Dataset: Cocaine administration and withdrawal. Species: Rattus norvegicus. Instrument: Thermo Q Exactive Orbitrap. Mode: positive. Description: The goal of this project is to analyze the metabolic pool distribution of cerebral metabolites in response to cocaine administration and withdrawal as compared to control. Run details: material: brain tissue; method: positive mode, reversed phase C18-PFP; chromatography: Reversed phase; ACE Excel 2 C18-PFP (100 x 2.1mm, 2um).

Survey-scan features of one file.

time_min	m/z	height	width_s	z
5.55	332.1	1.3e5	3	-
5.55	167.1	8.9e4	5	-
5.55	292.1	4.4e4	2	-
5.55	821.8	4.0e4	3	-
5.55	297.3	3.7e4	4	-
5.55	336.3	3.5e4	3	-
5.56	379.3	7.7e4	2	-
5.56	680.2	7.2e4	5	-
5.56	330.1	6.3e4	8	-
5.56	160.4	5.9e4	3	-
5.56	315.1	5.4e4	4	-
5.56	778.6	4.3e4	2	1
5.56	380.3	4.2e4	2	-
5.56	685.5	3.1e4	6	-
5.56	635.6	3.3e4	4	-
5.57	544.4	4.3e4	2	-
5.58	308.5	1.1e5	2	-
5.58	316.3	9.9e4	2	-
5.58	317.4	9.4e4	2	-
5.58	300.4	6.9e4	2	-
5.58	677.5	6.8e4	3	-
5.58	326.3	6.6e4	2	-
5.58	357.2	5.0e4	2	-
5.58	359.2	4.7e4	3	-
5.58	318.3	4.7e4	2	-
5.58	303.4	4.7e4	2	-
5.58	679.1	4.5e4	3	-
5.58	615.6	3.3e4	4	-
5.58	658.4	3.2e4	8	-
5.58	641.5	7.4e4	4	-
5.58	355.3	6.8e4	2	-
5.58	356.3	4.4e4	2	-
5.58	338.4	3.0e4	2	-
5.58	583.6	2.8e4	2	-
5.58	694.4	2.7e4	6	-
5.59	371.6	6.0e4	3	-
5.60	422.2	9.5e4	3	1
5.60	640.3	3.0e4	6	-
5.60	364.1	2.9e4	2	-
5.61	638.3	1.0e5	7	-
